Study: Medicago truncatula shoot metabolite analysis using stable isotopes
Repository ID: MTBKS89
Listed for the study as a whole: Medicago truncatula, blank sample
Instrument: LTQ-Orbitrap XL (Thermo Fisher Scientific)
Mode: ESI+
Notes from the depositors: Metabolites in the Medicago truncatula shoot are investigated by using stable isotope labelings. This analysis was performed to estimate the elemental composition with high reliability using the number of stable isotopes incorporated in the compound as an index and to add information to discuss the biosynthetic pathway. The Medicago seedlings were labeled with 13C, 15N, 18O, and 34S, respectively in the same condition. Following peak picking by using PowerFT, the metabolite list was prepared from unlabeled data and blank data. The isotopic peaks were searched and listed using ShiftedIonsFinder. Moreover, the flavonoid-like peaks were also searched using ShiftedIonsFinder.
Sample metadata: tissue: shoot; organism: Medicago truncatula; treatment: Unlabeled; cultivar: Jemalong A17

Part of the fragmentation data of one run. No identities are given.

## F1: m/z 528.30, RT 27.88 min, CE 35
ion 217.07: 65
ion 231.12: 114
ion 248.93: 230
ion 390.77: 54
ion 409.13: 65
ion 424.13: 999

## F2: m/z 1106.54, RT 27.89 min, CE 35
ion 503.15: 442
ion 620.72: 286
ion 679.83: 491
ion 782.33: 546
ion 863.67: 430
ion 930.60: 511
ion 1034.68: 317
ion 1060.67: 999
ion 1063.50: 992
ion 1075.48: 371

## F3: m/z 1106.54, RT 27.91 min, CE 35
ion 392.89: 371
ion 749.63: 476
ion 863.73: 732
ion 889.41: 628
ion 943.74: 500
ion 956.28: 411
ion 996.08: 495
ion 1061.48: 846
ion 1078.82: 406
ion 1086.54: 999

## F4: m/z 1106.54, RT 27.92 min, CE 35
ion 439.36: 321
ion 457.40: 999
ion 650.28: 557
ion 807.62: 493
ion 811.39: 376
ion 825.26: 441
ion 956.39: 438
ion 1061.37: 828
ion 1078.73: 755
ion 1089.33: 415

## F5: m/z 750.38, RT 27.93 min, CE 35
ion 231.05: 701
ion 248.97: 603
ion 303.09: 999
ion 319.09: 601
ion 336.94: 727
ion 354.88: 691
ion 392.99: 389
ion 410.96: 418
ion 570.62: 256
ion 732.44: 280

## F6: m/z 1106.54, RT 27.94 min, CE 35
ion 457.03: 462
ion 485.24: 692
ion 638.45: 482
ion 948.93: 447
ion 1003.57: 486
ion 1013.51: 515
ion 1062.90: 513
ion 1077.63: 999
ion 1078.76: 919
ion 1088.57: 532

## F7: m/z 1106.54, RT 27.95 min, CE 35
ion 457.10: 999
ion 502.99: 352
ion 614.97: 227
ion 631.45: 152
ion 642.41: 151
ion 649.13: 423
ion 744.78: 154
ion 806.84: 236
ion 824.85: 643
ion 956.91: 196

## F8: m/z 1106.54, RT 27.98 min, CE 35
ion 567.45: 660
ion 573.58: 831
ion 699.10: 738
ion 705.21: 778
ion 706.14: 999
ion 872.58: 880
ion 966.40: 939
ion 1060.47: 897
ion 1061.60: 662
ion 1077.53: 999

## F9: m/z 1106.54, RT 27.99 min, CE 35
ion 457.24: 999
ion 503.10: 440
ion 566.95: 228
ion 614.98: 195
ion 648.49: 299
ion 649.16: 821
ion 678.71: 236
ion 824.20: 281
ion 825.01: 406
ion 956.42: 245

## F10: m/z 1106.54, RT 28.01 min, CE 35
ion 457.25: 999
ion 503.08: 318
ion 603.05: 164
ion 615.13: 149
ion 649.09: 867
ion 679.04: 231
ion 781.02: 160
ion 824.30: 146
ion 824.90: 533
ion 956.80: 198

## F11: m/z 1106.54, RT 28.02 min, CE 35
ion 439.43: 125
ion 457.23: 779
ion 503.17: 415
ion 602.75: 179
ion 615.16: 141
ion 649.00: 999
ion 679.03: 175
ion 780.96: 305
ion 807.10: 123
ion 824.75: 406

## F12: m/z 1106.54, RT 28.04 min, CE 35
ion 457.20: 999
ion 503.07: 370
ion 602.99: 244
ion 615.29: 154
ion 648.50: 145
ion 649.15: 809
ion 678.99: 289
ion 780.93: 184
ion 824.75: 762
ion 956.88: 160

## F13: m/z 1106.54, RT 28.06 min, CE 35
ion 457.31: 619
ion 458.22: 465
ion 503.22: 630
ion 649.03: 431
ion 650.05: 999
ion 792.92: 379
ion 825.00: 573
ion 1061.38: 484
ion 1063.44: 419
ion 1078.88: 407

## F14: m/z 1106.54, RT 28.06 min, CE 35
ion 673.64: 534
ion 681.24: 501
ion 730.95: 589
ion 739.68: 600
ion 825.57: 480
ion 915.61: 999
ion 946.04: 507
ion 1065.65: 666
ion 1090.52: 566
ion 1094.23: 938

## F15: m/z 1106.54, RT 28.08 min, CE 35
ion 439.28: 137
ion 457.20: 999
ion 503.11: 408
ion 567.17: 188
ion 603.13: 199
ion 649.04: 879
ion 678.94: 243
ion 781.00: 156
ion 824.23: 201
ion 824.96: 473

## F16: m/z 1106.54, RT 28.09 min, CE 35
ion 422.14: 380
ion 457.23: 513
ion 754.95: 387
ion 765.11: 770
ion 860.33: 437
ion 1046.69: 333
ion 1054.25: 336
ion 1061.60: 538
ion 1063.41: 999
ion 1089.47: 409

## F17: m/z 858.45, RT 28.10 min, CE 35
ion 377.36: 118
ion 411.28: 126
ion 439.32: 269
ion 457.25: 999
ion 485.14: 150
ion 503.09: 491
ion 615.20: 379
ion 632.82: 146
ion 678.85: 175
ion 840.70: 117

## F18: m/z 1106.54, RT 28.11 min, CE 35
ion 457.13: 999
ion 503.00: 384
ion 567.08: 150
ion 602.97: 242
ion 612.99: 137
ion 649.18: 824
ion 678.98: 186
ion 780.87: 179
ion 824.84: 687
ion 956.78: 181

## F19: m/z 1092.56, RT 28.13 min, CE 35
ion 572.29: 309
ion 576.98: 343
ion 738.46: 275
ion 883.61: 663
ion 932.39: 298
ion 961.14: 418
ion 978.27: 351
ion 1048.40: 999
ion 1074.49: 699
ion 1075.36: 383

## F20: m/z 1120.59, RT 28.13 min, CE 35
ion 393.36: 182
ion 439.26: 310
ion 457.23: 999
ion 471.32: 316
ion 567.25: 254
ion 602.98: 237
ion 631.34: 278
ion 649.10: 186
ion 709.43: 974
ion 710.54: 409

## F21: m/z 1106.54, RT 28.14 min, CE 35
ion 647.44: 539
ion 662.30: 539
ion 719.49: 544
ion 777.83: 999
ion 1044.37: 493
ion 1060.68: 679
ion 1063.61: 770
ion 1064.28: 816
ion 1075.38: 806
ion 1091.48: 709

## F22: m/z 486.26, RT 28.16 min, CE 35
ion 361.16: 51
ion 378.37: 51
ion 378.99: 207
ion 450.37: 47
ion 451.05: 83
ion 468.81: 999

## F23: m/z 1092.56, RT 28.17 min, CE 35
ion 363.42: 905
ion 419.48: 664
ion 431.02: 676
ion 778.50: 734
ion 842.97: 751
ion 872.43: 650
ion 985.18: 642
ion 1006.05: 702
ion 1070.22: 999
ion 1074.85: 829

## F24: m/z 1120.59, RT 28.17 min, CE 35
ion 435.40: 210
ion 453.33: 262
ion 457.15: 999
ion 471.22: 528
ion 629.08: 302
ion 631.51: 283
ion 635.13: 220
ion 665.02: 334
ion 709.47: 614
ion 710.57: 440

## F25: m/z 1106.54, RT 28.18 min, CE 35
ion 457.40: 542
ion 567.09: 344
ion 655.64: 237
ion 698.59: 215
ion 703.21: 221
ion 912.13: 208
ion 1060.45: 719
ion 1062.47: 935
ion 1077.74: 319
ion 1088.48: 999

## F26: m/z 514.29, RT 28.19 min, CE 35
ion 220.93: 380
ion 249.05: 376
ion 309.05: 330
ion 310.10: 597
ion 343.00: 431
ion 361.04: 932
ion 377.11: 527
ion 378.90: 891
ion 394.89: 999
ion 468.87: 530

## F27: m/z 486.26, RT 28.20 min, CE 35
ion 360.99: 49
ion 378.35: 54
ion 379.05: 181
ion 395.15: 49
ion 450.98: 100
ion 468.84: 999

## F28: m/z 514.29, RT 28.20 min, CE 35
ion 220.87: 338
ion 231.03: 229
ion 249.02: 444
ion 310.09: 495
ion 343.05: 406
ion 361.07: 999
ion 377.16: 477
ion 378.89: 878
ion 395.04: 735
ion 469.01: 426

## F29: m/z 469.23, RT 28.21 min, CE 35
ion 220.82: 280
ion 249.01: 122
ion 361.09: 363
ion 377.02: 339
ion 378.82: 340
ion 394.96: 999
ion 413.05: 227
ion 425.36: 103
ion 450.33: 195
ion 451.01: 786

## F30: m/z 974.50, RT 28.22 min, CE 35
ion 421.47: 208
ion 457.17: 824
ion 485.17: 148
ion 502.98: 367
ion 567.29: 179
ion 602.57: 186
ion 631.48: 160
ion 649.15: 999
ion 825.00: 161
ion 956.16: 169

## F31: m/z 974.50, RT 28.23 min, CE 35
ion 439.34: 163
ion 457.20: 999
ion 503.10: 301
ion 567.09: 150
ion 602.99: 251
ion 615.02: 184
ion 631.34: 125
ion 649.20: 521
ion 678.98: 96
ion 824.92: 108

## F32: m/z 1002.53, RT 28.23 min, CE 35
ion 421.27: 107
ion 439.41: 216
ion 457.25: 999
ion 547.38: 437
ion 548.44: 256
ion 567.34: 154
ion 603.22: 153
ion 631.49: 126
ion 825.48: 540
ion 826.56: 587

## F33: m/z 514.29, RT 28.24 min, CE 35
ion 220.91: 324
ion 231.05: 303
ion 249.13: 392
ion 309.98: 517
ion 343.05: 364
ion 360.95: 999
ion 377.08: 599
ion 379.00: 792
ion 394.91: 776
ion 468.94: 379

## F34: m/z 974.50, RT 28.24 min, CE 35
ion 439.27: 221
ion 457.21: 999
ion 458.25: 285
ion 503.06: 340
ion 567.18: 141
ion 602.96: 260
ion 615.11: 242
ion 649.11: 797
ion 678.97: 194
ion 825.04: 203

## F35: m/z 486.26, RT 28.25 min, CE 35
ion 220.91: 40
ion 378.96: 194
ion 395.06: 44
ion 439.47: 40
ion 440.44: 57
ion 451.05: 115
ion 468.23: 128
ion 468.90: 999

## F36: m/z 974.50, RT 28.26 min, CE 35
ion 439.26: 161
ion 457.26: 999
ion 503.13: 273
ion 567.29: 174
ion 602.97: 233
ion 615.29: 140
ion 631.43: 107
ion 649.07: 654
ion 678.98: 186
ion 824.92: 125

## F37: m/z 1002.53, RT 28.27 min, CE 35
ion 421.40: 131
ion 439.27: 350
ion 457.23: 999
ion 547.39: 168
ion 567.10: 134
ion 615.16: 124
ion 631.33: 136
ion 648.98: 116
ion 825.38: 220
ion 826.37: 362

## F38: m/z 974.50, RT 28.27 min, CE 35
ion 439.18: 120
ion 457.24: 999
ion 458.29: 152
ion 503.07: 211
ion 567.12: 210
ion 603.10: 199
ion 632.41: 111
ion 649.10: 540
ion 650.05: 137
ion 825.16: 132

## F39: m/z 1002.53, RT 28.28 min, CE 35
ion 421.27: 118
ion 439.24: 270
ion 457.20: 999
ion 548.44: 105
ion 567.33: 159
ion 603.04: 114
ion 615.15: 122
ion 631.39: 154
ion 825.67: 107
ion 826.45: 290

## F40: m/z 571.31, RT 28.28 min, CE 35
ion 201.29: 51
ion 269.35: 143
ion 287.29: 252
ion 305.19: 718
ion 323.00: 175
ion 413.38: 49
ion 517.33: 113
ion 535.20: 390
ion 552.25: 200
ion 553.09: 999

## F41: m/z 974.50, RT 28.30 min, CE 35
ion 439.25: 185
ion 457.16: 999
ion 485.06: 95
ion 503.08: 359
ion 567.03: 175
ion 603.22: 213
ion 615.12: 136
ion 631.41: 170
ion 649.02: 671
ion 678.92: 153

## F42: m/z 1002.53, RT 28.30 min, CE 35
ion 421.28: 144
ion 439.26: 282
ion 457.16: 999
ion 547.46: 237
ion 548.53: 108
ion 567.30: 203
ion 602.98: 145
ion 631.41: 144
ion 825.39: 210
ion 826.40: 359

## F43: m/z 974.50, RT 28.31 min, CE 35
ion 439.34: 164
ion 457.28: 999
ion 503.11: 236
ion 567.25: 130
ion 602.98: 240
ion 615.09: 188
ion 631.47: 121
ion 649.05: 677
ion 679.14: 93
ion 824.88: 131

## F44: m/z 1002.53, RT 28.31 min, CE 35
ion 421.33: 146
ion 439.29: 373
ion 457.22: 999
ion 458.23: 237
ion 503.03: 130
ion 567.27: 171
ion 631.33: 226
ion 649.08: 173
ion 826.49: 482
ion 827.44: 158

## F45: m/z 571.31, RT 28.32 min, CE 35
ion 269.29: 191
ion 287.25: 281
ion 305.19: 914
ion 323.24: 255
ion 395.28: 149
ion 413.24: 84
ion 517.19: 151
ion 535.20: 494
ion 552.55: 739
ion 553.20: 999

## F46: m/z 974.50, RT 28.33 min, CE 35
ion 439.23: 161
ion 457.22: 999
ion 503.16: 301
ion 567.08: 154
ion 603.00: 217
ion 615.07: 160
ion 631.36: 119
ion 649.18: 631
ion 678.86: 152
ion 824.88: 124

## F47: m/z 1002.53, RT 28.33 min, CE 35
ion 411.35: 151
ion 421.40: 125
ion 439.25: 359
ion 457.22: 999
ion 547.47: 178
ion 567.07: 135
ion 631.46: 218
ion 649.14: 112
ion 825.42: 256
ion 826.46: 333

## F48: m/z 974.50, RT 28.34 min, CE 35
ion 439.32: 210
ion 457.13: 999
ion 458.31: 357
ion 503.14: 295
ion 603.21: 221
ion 615.04: 206
ion 631.45: 127
ion 649.12: 443
ion 650.21: 261
ion 825.29: 125

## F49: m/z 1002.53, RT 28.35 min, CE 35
ion 393.32: 129
ion 439.20: 294
ion 457.23: 999
ion 458.26: 224
ion 548.45: 247
ion 567.17: 163
ion 603.04: 171
ion 631.36: 109
ion 826.42: 612
ion 827.47: 183

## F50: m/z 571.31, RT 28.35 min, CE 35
ion 269.26: 110
ion 287.36: 216
ion 305.30: 503
ion 323.10: 225
ion 395.36: 97
ion 413.42: 81
ion 517.25: 85
ion 535.32: 235
ion 552.38: 201
ion 553.10: 999

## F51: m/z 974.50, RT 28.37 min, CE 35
ion 439.43: 120
ion 457.22: 999
ion 503.06: 323
ion 567.13: 178
ion 603.03: 267
ion 612.76: 95
ion 615.10: 149
ion 631.43: 138
ion 649.05: 590
ion 678.96: 182

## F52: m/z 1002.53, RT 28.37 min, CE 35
ion 421.39: 148
ion 439.32: 242
ion 456.76: 126
ion 457.39: 999
ion 547.34: 371
ion 548.47: 183
ion 567.14: 149
ion 631.45: 196
ion 825.44: 464
ion 826.46: 427

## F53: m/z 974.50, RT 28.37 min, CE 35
ion 457.18: 999
ion 458.32: 229
ion 503.15: 229
ion 567.15: 266
ion 602.96: 228
ion 614.99: 121
ion 649.06: 503
ion 650.17: 226
ion 679.15: 164
ion 825.07: 160

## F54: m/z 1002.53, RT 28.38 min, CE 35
ion 439.33: 210
ion 440.32: 172
ion 457.28: 999
ion 458.34: 617
ion 547.34: 163
ion 548.41: 218
ion 549.39: 132
ion 632.65: 146
ion 826.48: 443
ion 827.49: 426

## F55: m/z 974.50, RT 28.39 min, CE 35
ion 393.14: 292
ion 458.34: 537
ion 459.23: 473
ion 616.73: 332
ion 651.26: 395
ion 780.23: 454
ion 803.17: 377
ion 893.52: 999
ion 932.48: 340
ion 958.67: 424

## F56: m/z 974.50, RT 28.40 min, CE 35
ion 453.32: 235
ion 457.28: 999
ion 471.25: 277
ion 503.18: 284
ion 603.05: 238
ion 629.23: 221
ion 647.05: 372
ion 649.07: 528
ion 827.10: 712
ion 828.24: 197

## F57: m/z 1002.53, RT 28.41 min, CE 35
ion 421.40: 200
ion 439.24: 299
ion 457.23: 999
ion 503.21: 122
ion 547.40: 549
ion 548.45: 274
ion 567.20: 168
ion 631.40: 164
ion 825.39: 841
ion 826.47: 616

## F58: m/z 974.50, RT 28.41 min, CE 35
ion 411.28: 127
ion 439.32: 224
ion 456.72: 147
ion 457.35: 999
ion 466.79: 136
ion 603.24: 150
ion 615.46: 275
ion 648.22: 145
ion 649.07: 534
ion 956.85: 144

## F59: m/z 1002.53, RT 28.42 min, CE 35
ion 421.43: 155
ion 439.28: 278
ion 457.24: 759
ion 547.35: 207
ion 548.45: 362
ion 603.12: 114
ion 648.97: 120
ion 825.48: 213
ion 826.41: 999
ion 827.43: 228

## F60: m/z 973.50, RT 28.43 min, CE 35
ion 305.34: 368
ion 554.29: 478
ion 629.64: 411
ion 737.22: 493
ion 744.97: 461
ion 847.63: 279
ion 859.43: 535
ion 923.48: 473
ion 954.70: 382
ion 955.56: 999

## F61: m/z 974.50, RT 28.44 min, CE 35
ion 453.36: 311
ion 457.43: 414
ion 471.23: 375
ion 502.98: 147
ion 629.26: 315
ion 635.08: 159
ion 647.05: 435
ion 649.04: 308
ion 827.12: 999
ion 828.11: 257

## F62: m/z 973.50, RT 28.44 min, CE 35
ion 471.50: 999
ion 629.40: 297
ion 645.20: 302
ion 675.33: 304
ion 695.54: 524
ion 711.43: 362
ion 731.15: 408
ion 827.18: 698
ion 919.04: 535
ion 929.56: 402

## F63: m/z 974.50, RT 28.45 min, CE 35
ion 421.11: 238
ion 457.25: 999
ion 458.18: 507
ion 503.40: 384
ion 615.63: 340
ion 649.28: 310
ion 798.73: 406
ion 827.56: 532
ion 924.21: 269
ion 957.16: 471

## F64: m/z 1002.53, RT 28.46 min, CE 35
ion 421.31: 89
ion 439.31: 147
ion 457.35: 601
ion 503.10: 89
ion 547.40: 639
ion 548.46: 294
ion 603.18: 94
ion 648.88: 104
ion 825.40: 999
ion 826.41: 562

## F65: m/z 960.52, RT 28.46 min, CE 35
ion 327.15: 434
ion 457.28: 574
ion 546.47: 445
ion 614.25: 455
ion 699.41: 425
ion 732.39: 511
ion 767.31: 538
ion 893.23: 442
ion 898.51: 999
ion 928.49: 853

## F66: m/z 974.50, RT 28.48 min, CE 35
ion 453.33: 349
ion 457.39: 401
ion 471.21: 430
ion 503.04: 162
ion 629.25: 347
ion 647.00: 437
ion 648.06: 139
ion 649.25: 247
ion 827.11: 999
ion 828.19: 305

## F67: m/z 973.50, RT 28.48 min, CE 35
ion 407.20: 373
ion 423.02: 363
ion 452.88: 352
ion 611.20: 793
ion 702.02: 333
ion 723.43: 397
ion 809.78: 607
ion 811.34: 368
ion 827.14: 999
ion 956.39: 328

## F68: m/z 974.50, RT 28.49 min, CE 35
ion 421.37: 439
ion 458.40: 567
ion 474.17: 407
ion 649.20: 462
ion 724.16: 396
ion 828.85: 441
ion 917.86: 450
ion 931.37: 659
ion 943.46: 922
ion 957.14: 999

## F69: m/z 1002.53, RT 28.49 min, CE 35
ion 393.50: 155
ion 421.55: 137
ion 439.37: 215
ion 457.21: 999
ion 547.49: 623
ion 548.52: 472
ion 567.29: 260
ion 603.03: 148
ion 825.46: 839
ion 826.45: 938

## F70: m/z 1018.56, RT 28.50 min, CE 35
ion 437.34: 305
ion 443.51: 132
ion 455.47: 253
ion 630.82: 285
ion 647.67: 165
ion 792.61: 179
ion 794.42: 125
ion 841.55: 162
ion 956.58: 999
ion 974.53: 148

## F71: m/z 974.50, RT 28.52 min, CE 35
ion 453.34: 349
ion 457.17: 680
ion 471.30: 340
ion 503.12: 196
ion 629.16: 330
ion 635.06: 171
ion 647.10: 406
ion 649.13: 327
ion 827.06: 999
ion 828.09: 281

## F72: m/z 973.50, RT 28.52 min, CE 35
ion 453.38: 754
ion 471.28: 666
ion 488.65: 672
ion 629.74: 555
ion 647.12: 687
ion 784.79: 990
ion 827.41: 999
ion 851.05: 582
ion 941.55: 897
ion 955.53: 620

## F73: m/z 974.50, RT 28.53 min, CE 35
ion 377.38: 508
ion 457.30: 741
ion 458.35: 445
ion 503.13: 999
ion 650.09: 399
ion 749.37: 473
ion 799.03: 691
ion 912.37: 442
ion 943.30: 669
ion 957.38: 914

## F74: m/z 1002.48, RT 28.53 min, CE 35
ion 421.56: 148
ion 439.39: 188
ion 457.37: 760
ion 547.42: 661
ion 548.45: 346
ion 567.21: 129
ion 631.36: 130
ion 724.39: 144
ion 825.41: 815
ion 826.52: 999

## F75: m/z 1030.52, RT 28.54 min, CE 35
ion 439.27: 609
ion 457.19: 999
ion 503.29: 183
ion 727.37: 189
ion 745.30: 195
ion 755.23: 198
ion 773.20: 408
ion 791.24: 240
ion 853.51: 214
ion 854.46: 372

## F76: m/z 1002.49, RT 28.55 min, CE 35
ion 503.09: 125
ion 678.98: 221
ion 763.03: 145
ion 773.35: 190
ion 791.23: 592
ion 808.20: 161
ion 809.02: 999
ion 965.96: 120
ion 966.89: 863
ion 984.92: 119

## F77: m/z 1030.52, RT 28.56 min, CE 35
ion 307.14: 157
ion 411.32: 183
ion 439.31: 546
ion 457.24: 999
ion 503.26: 234
ion 745.13: 255
ion 773.34: 358
ion 791.27: 246
ion 853.39: 345
ion 854.47: 314

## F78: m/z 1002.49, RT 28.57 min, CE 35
ion 439.41: 403
ion 457.11: 596
ion 548.47: 402
ion 633.48: 618
ion 795.19: 392
ion 825.89: 378
ion 826.83: 271
ion 827.63: 475
ion 941.49: 999
ion 985.29: 479

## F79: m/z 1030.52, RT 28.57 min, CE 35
ion 439.37: 494
ion 457.30: 999
ion 503.15: 280
ion 615.19: 223
ion 727.21: 367
ion 745.31: 273
ion 755.30: 196
ion 773.16: 472
ion 791.08: 271
ion 854.45: 340

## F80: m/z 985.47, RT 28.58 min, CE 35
ion 445.29: 101
ion 507.29: 139
ion 509.39: 164
ion 510.23: 102
ion 575.59: 110
ion 623.16: 101
ion 899.60: 112
ion 941.40: 999
ion 953.27: 252
ion 967.44: 111

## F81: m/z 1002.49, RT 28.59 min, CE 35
ion 457.30: 136
ion 503.11: 132
ion 679.02: 192
ion 763.25: 148
ion 773.24: 250
ion 791.10: 576
ion 808.34: 228
ion 809.10: 999
ion 949.16: 164
ion 966.85: 778

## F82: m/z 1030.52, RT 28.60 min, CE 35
ion 393.42: 215
ion 421.30: 273
ion 439.37: 497
ion 457.30: 999
ion 503.12: 283
ion 745.31: 270
ion 773.26: 376
ion 791.16: 366
ion 853.33: 398
ion 854.42: 433

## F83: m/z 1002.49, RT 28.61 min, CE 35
ion 453.36: 770
ion 457.32: 622
ion 471.34: 793
ion 519.56: 533
ion 615.35: 801
ion 633.45: 968
ion 759.15: 459
ion 826.37: 450
ion 941.39: 999
ion 985.48: 623

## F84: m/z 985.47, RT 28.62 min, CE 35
ion 445.25: 158
ion 509.14: 176
ion 793.61: 208
ion 804.78: 159
ion 837.32: 187
ion 838.47: 227
ion 940.54: 164
ion 941.36: 999
ion 966.49: 158
ion 967.52: 342

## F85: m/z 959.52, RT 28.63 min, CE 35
ion 421.33: 104
ion 439.43: 209
ion 457.29: 321
ion 597.43: 177
ion 615.19: 449
ion 621.18: 102
ion 632.48: 92
ion 633.20: 308
ion 796.98: 84
ion 813.10: 999

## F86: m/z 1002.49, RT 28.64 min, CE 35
ion 457.29: 999
ion 547.39: 959
ion 548.35: 412
ion 737.44: 396
ion 795.05: 931
ion 825.40: 970
ion 826.49: 739
ion 835.97: 425
ion 922.53: 406
ion 956.67: 384

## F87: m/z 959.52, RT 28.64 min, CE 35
ion 403.10: 498
ion 457.76: 805
ion 805.59: 514
ion 807.37: 503
ion 813.22: 899
ion 814.20: 999
ion 915.43: 483
ion 916.61: 554
ion 941.57: 665
ion 942.44: 665

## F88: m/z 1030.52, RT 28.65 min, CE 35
ion 395.37: 174
ion 439.32: 519
ion 457.20: 999
ion 503.09: 335
ion 709.23: 215
ion 755.38: 178
ion 773.27: 404
ion 791.27: 456
ion 853.37: 330
ion 854.34: 442

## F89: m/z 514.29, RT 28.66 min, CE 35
ion 221.11: 394
ion 249.14: 232
ion 343.16: 185
ion 360.98: 507
ion 377.05: 196
ion 379.00: 999
ion 394.94: 505
ion 450.99: 191
ion 468.41: 252
ion 469.02: 770

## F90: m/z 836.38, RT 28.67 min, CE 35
ion 296.80: 242
ion 303.07: 285
ion 319.11: 343
ion 337.04: 276
ion 339.13: 248
ion 355.03: 370
ion 443.02: 503
ion 460.98: 999
ion 479.00: 651
ion 791.50: 223

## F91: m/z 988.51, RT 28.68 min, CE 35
ion 527.54: 377
ion 565.67: 539
ion 709.45: 784
ion 763.22: 382
ion 796.51: 401
ion 900.40: 320
ion 925.43: 630
ion 944.09: 999
ion 956.43: 716
ion 969.59: 526

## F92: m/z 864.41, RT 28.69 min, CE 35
ion 280.07: 156
ion 324.95: 619
ion 368.20: 120
ion 419.26: 145
ion 433.11: 161
ion 443.04: 165
ion 454.30: 124
ion 461.22: 536
ion 512.26: 999
ion 519.37: 113

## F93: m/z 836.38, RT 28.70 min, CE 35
ion 303.10: 425
ion 320.08: 380
ion 354.78: 425
ion 443.01: 559
ion 460.97: 999
ion 462.15: 710
ion 478.90: 823
ion 496.98: 510
ion 793.59: 571
ion 819.27: 414

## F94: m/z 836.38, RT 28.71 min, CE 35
ion 303.01: 433
ion 319.10: 287
ion 336.96: 300
ion 338.98: 311
ion 355.07: 364
ion 357.10: 190
ion 443.23: 484
ion 461.01: 999
ion 478.88: 621
ion 496.88: 255

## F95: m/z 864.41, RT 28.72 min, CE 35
ion 262.10: 244
ion 280.06: 120
ion 324.84: 662
ion 368.14: 149
ion 461.04: 461
ion 511.53: 341
ion 512.17: 999
ion 519.40: 133
ion 778.38: 128
ion 820.51: 124

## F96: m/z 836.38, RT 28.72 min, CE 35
ion 303.09: 442
ion 319.20: 455
ion 336.90: 368
ion 339.03: 286
ion 354.89: 553
ion 443.21: 403
ion 460.96: 999
ion 462.01: 267
ion 478.91: 818
ion 480.07: 255

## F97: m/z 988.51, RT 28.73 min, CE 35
ion 423.53: 456
ion 455.41: 468
ion 469.24: 641
ion 521.65: 467
ion 669.89: 909
ion 675.33: 857
ion 856.90: 589
ion 903.58: 557
ion 956.19: 713
ion 971.02: 999

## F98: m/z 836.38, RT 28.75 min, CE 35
ion 296.85: 216
ion 303.12: 318
ion 319.11: 294
ion 337.14: 236
ion 339.04: 231
ion 354.44: 215
ion 355.08: 251
ion 443.17: 411
ion 460.97: 999
ion 478.88: 645

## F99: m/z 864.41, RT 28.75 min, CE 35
ion 262.15: 185
ion 324.90: 659
ion 368.24: 183
ion 461.18: 490
ion 511.23: 149
ion 512.30: 999
ion 519.16: 182
ion 687.48: 129
ion 778.47: 123
ion 819.42: 224

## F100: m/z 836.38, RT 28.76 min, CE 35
ion 303.18: 333
ion 319.04: 237
ion 336.89: 336
ion 354.84: 530
ion 357.13: 451
ion 443.15: 439
ion 461.04: 765
ion 479.05: 999
ion 483.98: 237
ion 792.53: 279

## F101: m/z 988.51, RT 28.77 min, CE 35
ion 305.31: 472
ion 655.30: 457
ion 731.42: 662
ion 782.41: 623
ion 825.11: 390
ion 833.13: 402
ion 902.32: 719
ion 925.24: 693
ion 956.49: 382
ion 970.09: 999

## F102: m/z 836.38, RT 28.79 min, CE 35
ion 303.10: 450
ion 319.20: 248
ion 338.94: 387
ion 354.78: 411
ion 443.01: 326
ion 461.08: 999
ion 479.02: 611
ion 567.12: 251
ion 791.30: 263
ion 818.20: 217

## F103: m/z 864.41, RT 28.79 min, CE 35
ion 279.84: 368
ion 324.89: 906
ion 368.03: 280
ion 461.06: 318
ion 512.27: 999
ion 687.81: 547
ion 779.35: 450
ion 819.42: 594
ion 820.52: 485
ion 845.78: 386

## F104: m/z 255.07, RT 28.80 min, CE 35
ion 137.08: 999
ion 138.09: 801
ion 145.08: 348
ion 146.13: 288
ion 214.19: 464
ion 215.00: 688
ion 228.14: 478
ion 238.20: 394
ion 241.25: 391
ion 255.15: 500

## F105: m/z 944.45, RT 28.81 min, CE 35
ion 439.29: 286
ion 456.74: 156
ion 457.39: 666
ion 502.95: 351
ion 683.14: 135
ion 687.15: 213
ion 705.01: 301
ion 733.25: 141
ion 747.11: 999
ion 750.80: 183

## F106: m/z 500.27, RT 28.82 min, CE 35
ion 163.06: 160
ion 289.04: 209
ion 307.03: 999
ion 324.97: 419
ion 375.06: 192
ion 409.10: 937
ion 426.92: 589
ion 465.11: 631
ion 482.23: 262
ion 482.99: 277

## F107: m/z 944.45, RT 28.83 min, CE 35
ion 439.40: 336
ion 457.23: 999
ion 471.16: 208
ion 503.02: 455
ion 687.10: 197
ion 701.02: 228
ion 704.70: 348
ion 705.32: 177
ion 747.18: 889
ion 750.95: 248

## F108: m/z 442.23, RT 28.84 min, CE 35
ion 201.01: 146
ion 247.05: 254
ion 249.04: 569
ion 275.35: 191
ion 276.16: 318
ion 317.07: 266
ion 333.00: 126
ion 350.95: 999
ion 354.10: 135
ion 369.09: 351

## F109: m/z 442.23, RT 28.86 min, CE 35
ion 201.14: 124
ion 247.06: 277
ion 248.41: 158
ion 249.09: 603
ion 275.94: 349
ion 317.01: 256
ion 350.94: 999
ion 354.18: 192
ion 368.95: 426
ion 424.67: 123

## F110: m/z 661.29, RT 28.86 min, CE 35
ion 399.35: 80
ion 538.34: 505
ion 539.17: 190
ion 597.23: 85
ion 629.23: 999

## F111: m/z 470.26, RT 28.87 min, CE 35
ion 172.09: 98
ion 219.00: 134
ion 236.95: 154
ion 257.96: 342
ion 275.96: 773
ion 292.04: 121
ion 294.08: 688
ion 310.19: 81
ion 338.95: 999
ion 382.13: 594

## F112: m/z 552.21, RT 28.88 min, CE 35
ion 295.21: 137
ion 327.19: 999
ion 520.24: 61

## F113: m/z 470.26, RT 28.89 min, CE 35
ion 171.99: 119
ion 219.07: 154
ion 237.00: 169
ion 257.99: 398
ion 275.91: 891
ion 292.09: 164
ion 293.97: 961
ion 338.48: 203
ion 339.17: 999
ion 382.28: 623

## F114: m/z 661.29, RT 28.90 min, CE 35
ion 399.25: 78
ion 538.35: 485
ion 539.21: 198
ion 597.24: 73
ion 629.22: 999

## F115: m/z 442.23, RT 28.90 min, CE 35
ion 248.17: 238
ion 249.02: 382
ion 250.08: 629
ion 276.04: 319
ion 276.99: 360
ion 318.00: 371
ion 351.30: 692
ion 352.14: 999
ion 369.93: 544
ion 425.40: 287

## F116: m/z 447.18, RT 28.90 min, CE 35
ion 213.13: 237
ion 214.05: 510
ion 272.05: 91
ion 287.18: 391
ion 298.16: 47
ion 315.32: 230
ion 316.00: 539
ion 345.27: 238
ion 359.15: 410
ion 389.20: 999

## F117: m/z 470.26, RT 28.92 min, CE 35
ion 141.00: 91
ion 219.05: 136
ion 237.02: 143
ion 258.05: 350
ion 276.02: 733
ion 292.12: 132
ion 293.96: 802
ion 310.13: 99
ion 338.92: 999
ion 382.22: 530

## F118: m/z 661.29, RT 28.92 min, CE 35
ion 399.33: 79
ion 538.37: 497
ion 539.18: 185
ion 597.24: 87
ion 629.21: 999
